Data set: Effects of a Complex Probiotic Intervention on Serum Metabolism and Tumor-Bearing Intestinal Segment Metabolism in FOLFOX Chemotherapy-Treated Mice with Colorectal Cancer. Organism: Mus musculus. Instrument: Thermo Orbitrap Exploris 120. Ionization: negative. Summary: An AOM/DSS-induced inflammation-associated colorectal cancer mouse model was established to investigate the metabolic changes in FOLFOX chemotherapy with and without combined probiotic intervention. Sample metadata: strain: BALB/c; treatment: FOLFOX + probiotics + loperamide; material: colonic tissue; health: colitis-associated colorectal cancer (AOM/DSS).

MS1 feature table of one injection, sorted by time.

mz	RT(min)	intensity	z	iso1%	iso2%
253.092	2.40	5.2e5	1	12	-
251.014	2.40	4.3e5	-	-	-
229.032	2.40	3.7e5	-	-	-
193.071	2.40	2.7e5	-	-	-
267.992	2.40	2.0e5	-	-	-
172.064	2.40	1.4e5	-	-	-
140.010	2.40	1.2e5	-	-	-
546.280	2.41	3.0e5	-	-	-
609.276	2.41	2.4e5	-	-	-
562.253	2.41	1.8e5	-	-	-
187.108	2.42	8.2e5	-	-	-
203.999	2.42	4.6e5	1	13	-
299.005	2.42	3.5e5	-	-	-
99.006	2.42	2.6e5	-	-	-
236.991	2.42	2.1e5	-	-	-
383.981	2.42	1.5e5	-	-	-
396.981	2.42	1.2e5	-	-	-
150.015	2.42	1.1e5	-	-	-
219.977	2.43	7.9e5	1	5	-
283.028	2.43	4.3e5	1	17	12
381.006	2.43	2.0e5	-	-	-
301.979	2.43	1.9e5	-	-	-
286.002	2.43	1.8e5	-	-	-
359.013	2.43	1.8e5	-	-	-
365.030	2.43	1.4e5	1	23	-
197.042	2.43	1.2e5	-	-	-
192.958	2.43	1.1e5	-	-	-
173.092	2.44	1.7e5	-	-	-
300.038	2.45	3.8e5	-	-	-
201.087	2.45	3.7e5	-	-	-
681.321	2.45	3.3e5	-	-	-
684.296	2.45	3.2e5	-	-	-
496.266	2.45	1.7e5	-	-	-
358.168	2.45	1.4e5	-	-	-
201.124	2.46	1.3e6	-	-	-
75.008	2.46	8.9e5	-	-	-
597.302	2.46	6.6e5	-	-	-
134.047	2.46	4.8e5	-	-	-
404.061	2.46	3.9e5	1	16	-
391.059	2.46	1.7e5	-	-	-
286.102	2.46	1.3e5	-	-	-
168.066	2.46	1.2e5	-	-	-
306.082	2.47	1.2e6	1	24	15
147.044	2.47	1.1e6	1	11	-
322.060	2.47	9.9e5	1	13	-
262.048	2.47	7.9e5	1	14	-
249.048	2.47	7.6e5	1	10	-
351.131	2.47	3.9e5	-	-	-
309.057	2.47	3.8e5	1	17	-
411.139	2.47	3.7e5	-	-	-
367.106	2.47	3.2e5	-	-	-
388.085	2.47	3.1e5	1	27	-
204.063	2.47	2.9e5	-	-	-
281.113	2.47	2.6e5	-	-	-
325.034	2.47	2.5e5	-	-	-
427.117	2.47	2.4e5	-	-	-
265.022	2.47	2.4e5	-	-	-
329.232	2.47	1.9e5	-	-	-
407.035	2.47	1.9e5	-	-	-
509.118	2.47	1.9e5	-	-	-
328.077	2.47	1.6e5	-	-	-
493.142	2.47	1.4e5	-	-	-
420.036	2.47	1.3e5	-	-	-
165.068	2.47	1.2e5	-	-	-
571.287	2.49	1.3e6	-	-	-
364.086	2.49	1.2e6	1	14	-
367.060	2.49	8.9e5	-	-	-
628.169	2.49	7.9e5	-	-	-
380.060	2.49	7.2e5	-	-	-
383.034	2.49	5.4e5	-	-	-
565.174	2.49	4.7e5	-	-	-
469.143	2.49	3.0e5	-	-	-
462.063	2.49	3.0e5	-	-	-
446.089	2.49	2.3e5	-	-	-
485.117	2.49	2.0e5	-	-	-
465.037	2.49	1.9e5	-	-	-
318.060	2.49	1.9e5	-	-	-
447.162	2.49	1.8e5	-	-	-
449.063	2.49	1.5e5	-	-	-
440.072	2.49	1.4e5	-	-	-
340.042	2.49	1.4e5	-	-	-
146.045	2.49	1.2e5	-	-	-
468.011	2.49	1.2e5	-	-	-
116.035	2.50	2.4e5	-	-	-
172.061	2.50	1.6e5	-	-	-
112.040	2.50	1.5e5	-	-	-
240.046	2.50	1.4e5	-	-	-
267.025	2.51	3.5e5	-	-	-
436.086	2.51	3.1e5	-	-	-
349.099	2.51	3.0e5	-	-	-
259.012	2.51	3.0e5	-	-	-
224.067	2.51	2.8e5	-	-	-
123.902	2.51	2.7e5	-	-	-
195.044	2.51	2.7e5	-	-	-
317.147	2.51	2.6e5	-	-	-
206.045	2.51	2.6e5	1	20	-
377.155	2.51	2.2e5	-	-	-
333.121	2.51	2.2e5	-	-	-
240.098	2.51	2.1e5	-	-	-
284.061	2.51	1.4e5	-	-	-
138.987	2.51	1.4e5	-	-	-
155.046	2.51	1.4e5	-	-	-
164.078	2.51	1.4e5	-	-	-
311.072	2.51	1.1e5	-	-	-
272.098	2.52	1.4e6	1	19	14
293.175	2.52	1.1e6	1	17	-
288.075	2.52	1.1e6	1	25	-
103.039	2.52	9.9e5	-	-	-
292.129	2.52	6.9e5	-	-	-
228.063	2.52	6.6e5	-	-	-
283.163	2.52	5.5e5	-	-	-
237.972	2.52	5.1e5	-	-	-
289.103	2.52	4.5e5	-	-	-
285.083	2.52	4.2e5	-	-	-
343.171	2.52	4.2e5	-	-	-
299.137	2.52	4.0e5	-	-	-
266.041	2.52	3.5e5	-	-	-
226.082	2.52	3.4e5	-	-	-
273.065	2.52	3.1e5	-	-	-
359.148	2.52	3.0e5	-	-	-
131.084	2.52	2.9e5	-	-	-
336.060	2.52	2.7e5	-	-	-
234.998	2.52	2.6e5	-	-	-
215.108	2.52	2.6e5	-	-	-
253.946	2.52	2.5e5	-	-	-
215.064	2.52	2.3e5	-	-	-
288.060	2.52	2.3e5	-	-	-
443.114	2.52	2.1e5	-	-	-
305.055	2.52	2.1e5	-	-	-
291.094	2.52	2.1e5	-	-	-
124.983	2.52	2.0e5	-	-	-
243.098	2.52	1.9e5	-	-	-
352.098	2.52	1.9e5	-	-	-
275.072	2.52	1.9e5	-	-	-
256.019	2.52	1.9e5	-	-	-
303.093	2.52	1.7e5	-	-	-
87.045	2.52	1.7e5	-	-	-
226.074	2.52	1.7e5	-	-	-
429.060	2.52	1.6e5	-	-	-
170.079	2.52	1.5e5	-	-	-
227.067	2.52	1.5e5	-	-	-
291.050	2.52	1.4e5	-	-	-
158.048	2.52	1.4e5	-	-	-
368.050	2.52	1.3e5	-	-	-
352.211	2.52	1.2e5	-	-	-
85.029	2.52	1.2e5	-	-	-
294.092	2.52	1.2e5	-	-	-
175.097	2.52	1.2e5	-	-	-
321.049	2.52	1.2e5	-	-	-
319.088	2.52	1.2e5	-	-	-
318.112	2.53	4.2e5	-	-	-
167.020	2.53	4.1e5	-	-	-
219.080	2.53	3.3e5	-	-	-
205.065	2.53	2.9e5	-	-	-
354.101	2.53	2.9e5	-	-	-
370.077	2.53	2.8e5	-	-	-
275.117	2.53	2.2e5	-	-	-
381.107	2.53	2.0e5	-	-	-
207.077	2.53	1.9e5	-	-	-
307.263	2.53	1.6e5	-	-	-
302.096	2.53	1.4e5	-	-	-
158.082	2.53	1.4e5	-	-	-
190.050	2.53	1.3e5	-	-	-
125.900	2.53	1.2e5	-	-	-
236.104	2.53	1.2e5	-	-	-
321.079	2.54	5.1e5	-	-	-
372.105	2.54	3.1e5	-	-	-
385.070	2.54	2.9e5	-	-	-
302.054	2.54	2.2e5	-	-	-
296.616	2.54	1.8e5	-	-	-
303.080	2.55	1.2e6	-	-	-
300.105	2.55	1.1e6	-	-	-
272.061	2.55	7.5e5	-	-	-
254.079	2.55	5.7e5	-	-	-
244.099	2.55	4.3e5	-	-	-
319.054	2.55	4.3e5	-	-	-
316.079	2.55	3.7e5	-	-	-
318.027	2.55	3.6e5	-	-	-
445.198	2.55	3.0e5	-	-	-
364.122	2.55	2.6e5	-	-	-
300.093	2.55	2.2e5	-	-	-
376.091	2.55	2.2e5	-	-	-
219.100	2.55	1.8e5	-	-	-
146.082	2.55	1.8e5	-	-	-
382.108	2.55	1.6e5	-	-	-
398.084	2.55	1.6e5	-	-	-
256.076	2.55	1.5e5	-	-	-
379.065	2.55	1.3e5	-	-	-
439.192	2.56	7.3e5	-	-	-
392.118	2.56	3.8e5	-	-	-
410.129	2.56	3.3e5	-	-	-
481.202	2.56	1.4e5	-	-	-
363.090	2.56	1.3e5	-	-	-
285.093	2.57	3.6e5	-	-	-
428.176	2.57	3.0e5	-	-	-
398.165	2.57	1.4e5	-	-	-
309.279	2.57	1.3e5	-	-	-
346.160	2.57	1.1e5	-	-	-
144.030	2.58	8.8e5	-	-	-
385.160	2.58	7.6e5	1	22	-
142.020	2.58	2.9e5	-	-	-
102.056	2.58	1.5e5	-	-	-
344.134	2.60	6.5e5	-	-	-
235.075	2.60	2.7e5	-	-	-
427.171	2.60	1.9e5	-	-	-
374.144	2.60	1.4e5	-	-	-
172.957	2.60	1.4e5	-	-	-
146.045	2.60	1.2e5	-	-	-
281.013	2.60	1.1e5	-	-	-
87.020	2.61	1.4e6	-	-	-
179.055	2.61	1.3e6	1	7	-
155.020	2.61	1.1e6	-	-	-
244.082	2.61	9.0e5	1	11	-
119.034	2.61	8.6e5	-	-	-
278.087	2.61	7.9e5	1	12	-
227.139	2.61	7.2e5	1	13	-
351.176	2.61	6.6e5	-	-	-
225.108	2.61	6.5e5	1	8	-
262.092	2.61	6.1e5	1	10	-
208.118	2.61	4.8e5	-	-	-
327.191	2.61	4.3e5	-	-	-
173.048	2.61	3.3e5	-	-	-
330.166	2.61	3.3e5	-	-	-
260.076	2.61	3.2e5	-	-	-
113.024	2.61	2.2e5	-	-	-
231.098	2.61	2.0e5	-	-	-
548.374	2.61	1.9e5	-	-	-
398.264	2.61	1.8e5	-	-	-
159.033	2.61	1.7e5	-	-	-
147.032	2.61	1.7e5	-	-	-
198.089	2.61	1.6e5	-	-	-
296.225	2.61	1.4e5	-	-	-
143.034	2.61	1.2e5	-	-	-
221.066	2.61	1.2e5	-	-	-
364.280	2.62	9.7e5	-	-	-
310.149	2.62	8.2e5	-	-	-
296.181	2.62	7.4e5	-	-	-
209.066	2.62	5.9e5	1	7	-
323.117	2.62	2.7e5	-	-	-
393.186	2.62	2.6e5	-	-	-
308.134	2.62	2.1e5	-	-	-
215.064	2.62	2.0e5	-	-	-
277.216	2.62	1.5e5	-	-	-
340.160	2.62	1.5e5	-	-	-
226.074	2.62	1.4e5	-	-	-
322.113	2.62	1.4e5	-	-	-
131.034	2.62	1.4e5	-	-	-
154.036	2.63	9.5e5	1	6	-
468.169	2.63	6.9e5	1	13	-
103.003	2.63	5.8e5	-	-	-
138.041	2.63	4.8e5	-	-	-
348.126	2.63	4.7e5	1	12	-
183.028	2.63	2.7e5	-	-	-
467.185	2.63	2.7e5	-	-	-
283.163	2.63	2.2e5	-	-	-
367.104	2.63	2.1e5	-	-	-
304.095	2.63	2.0e5	-	-	-
130.082	2.63	2.0e5	-	-	-
299.136	2.63	1.4e5	-	-	-
325.103	2.63	1.3e5	-	-	-
209.045	2.63	1.3e5	-	-	-
365.088	2.63	1.1e5	-	-	-
241.046	2.63	1.1e5	-	-	-
252.062	2.64	1.4e6	1	12	-
116.035	2.64	8.3e5	-	-	-
264.034	2.64	2.8e5	-	-	-
96.020	2.64	2.7e5	-	-	-
236.077	2.64	2.2e5	-	-	-
397.114	2.64	1.8e5	-	-	-
272.124	2.64	1.5e5	-	-	-
364.086	2.64	1.4e5	-	-	-
275.033	2.64	1.4e5	-	-	-
347.142	2.64	1.3e5	-	-	-
228.083	2.65	7.8e5	-	-	-
267.008	2.65	3.5e5	-	-	-
340.020	2.65	1.6e5	-	-	-
301.129	2.66	2.5e5	-	-	-
226.057	2.66	2.2e5	-	-	-
142.050	2.66	1.5e5	-	-	-
158.988	2.66	1.3e5	-	-	-
245.042	2.66	1.2e5	-	-	-
292.129	2.66	1.2e5	-	-	-
283.077	2.67	1.4e6	-	-	-
187.108	2.67	6.8e5	-	-	-
156.052	2.67	1.9e5	-	-	-
223.019	2.67	1.8e5	-	-	-
314.979	2.67	1.4e5	-	-	-
219.977	2.69	9.9e5	1	5	-
299.072	2.69	9.7e5	1	9	-
299.005	2.69	6.6e5	-	-	-
130.050	2.69	4.8e5	-	-	-
487.235	2.69	3.6e5	1	21	-
381.006	2.69	2.8e5	-	-	-
396.981	2.69	1.5e5	-	-	-
237.087	2.70	1.3e6	-	-	-
272.061	2.70	1.3e6	1	13	-
371.135	2.70	8.4e5	-	-	-
370.139	2.70	2.4e5	-	-	-
399.130	2.70	1.8e5	-	-	-
219.047	2.70	1.8e5	-	-	-
259.069	2.70	1.7e5	-	-	-
263.061	2.70	1.6e5	-	-	-
295.086	2.70	1.1e5	-	-	-
241.092	2.70	1.1e5	-	-	-
244.043	2.71	8.3e5	-	-	-
330.122	2.71	8.2e5	-	-	-
217.047	2.71	5.6e5	-	-	-
285.044	2.71	1.3e5	-	-	-
306.032	2.72	1.3e6	1	10	6
230.046	2.72	1.2e6	1	8	-
236.004	2.72	1.0e6	1	8	-
233.020	2.72	6.4e5	-	-	-
328.106	2.72	5.4e5	-	-	-
372.057	2.72	5.4e5	1	22	15
388.034	2.72	5.0e5	-	-	-
226.996	2.72	4.3e5	-	-	-
253.030	2.72	4.2e5	1	11	-
251.078	2.72	3.6e5	-	-	-
246.020	2.72	3.5e5	-	-	-
369.119	2.72	3.4e5	-	-	-
293.029	2.72	3.1e5	1	22	22
319.076	2.72	2.6e5	-	-	-
379.084	2.72	2.6e5	-	-	-
314.064	2.72	2.5e5	-	-	-
309.006	2.72	2.5e5	-	-	-
470.035	2.72	2.0e5	1	20	-
443.114	2.72	1.8e5	-	-	-
391.008	2.72	1.7e5	-	-	-
448.043	2.72	1.7e5	1	33	-
404.008	2.72	1.6e5	-	-	-
375.031	2.72	1.6e5	-	-	-
278.113	2.72	1.5e5	-	-	-
228.993	2.72	1.3e5	-	-	-
454.060	2.72	1.3e5	-	-	-
395.062	2.72	1.3e5	-	-	-
343.099	2.72	1.3e5	-	-	-
188.035	2.72	1.3e5	-	-	-
284.061	2.72	1.3e5	-	-	-
100.040	2.72	1.2e5	-	-	-
211.001	2.73	4.6e5	-	-	-
215.032	2.73	4.0e5	-	-	-
259.012	2.73	2.4e5	-	-	-
357.107	2.73	1.4e5	-	-	-
173.092	2.74	8.1e5	-	-	-
258.145	2.74	6.5e5	-	-	-
174.992	2.74	2.7e5	-	-	-
162.939	2.74	2.3e5	-	-	-
187.108	2.75	1.3e6	1	9	-
283.028	2.75	7.4e5	-	-	-
359.013	2.75	5.4e5	1	21	-
203.999	2.75	5.1e5	1	15	13
343.036	2.75	2.9e5	1	32	-
222.951	2.75	2.6e5	-	-	-
374.991	2.75	2.5e5	-	-	-
235.973	2.75	2.3e5	-	-	-
365.030	2.75	2.2e5	-	-	-
301.980	2.75	2.1e5	-	-	-
234.975	2.75	1.8e5	-	-	-
441.015	2.75	1.8e5	1	29	-
286.002	2.75	1.8e5	-	-	-
220.995	2.75	1.7e5	-	-	-
361.988	2.75	1.5e5	-	-	-
383.980	2.75	1.4e5	-	-	-
302.072	2.77	1.1e6	1	9	-
203.103	2.77	7.4e5	-	-	-
167.020	2.77	4.9e5	-	-	-
116.928	2.77	1.9e5	-	-	-
213.124	2.77	1.4e5	-	-	-
208.984	2.78	1.4e6	-	-	-
280.235	2.78	6.0e5	-	-	-
428.991	2.78	3.6e5	-	-	-
137.035	2.78	3.3e5	-	-	-
306.061	2.78	2.3e5	-	-	-
352.120	2.78	1.8e5	-	-	-
351.096	2.78	1.2e5	-	-	-
308.054	2.78	1.2e5	-	-	-
403.101	2.79	8.8e5	1	15	-
306.085	2.79	4.8e5	-	-	-
387.106	2.79	2.9e5	-	-	-
199.072	2.79	1.8e5	-	-	-
254.220	2.79	1.3e5	-	-	-
134.894	2.79	1.2e5	-	-	-
955.575	2.80	3.0e5	-	-	-
1018.082	2.80	2.9e5	1	94	-
1143.597	2.80	1.9e5	2	162	-
949.586	2.80	1.7e5	2	58	-
957.073	2.80	1.7e5	2	71	-
1137.608	2.80	1.6e5	-	-	-
326.995	2.80	1.2e5	-	-	-
937.100	2.81	1.3e6	2	164	-
1062.113	2.81	1.2e6	2	154	-
1124.621	2.81	1.1e6	2	213	-
1186.627	2.81	1.1e6	1	109	72
79.957	2.81	1.1e6	-	-	-
999.607	2.81	1.0e6	1	90	34
338.011	2.81	9.6e5	1	10	-
812.085	2.81	9.4e5	1	70	19
125.006	2.81	7.4e5	-	-	-
1187.127	2.81	7.4e5	2	158	-
374.035	2.81	5.9e5	-	-	-
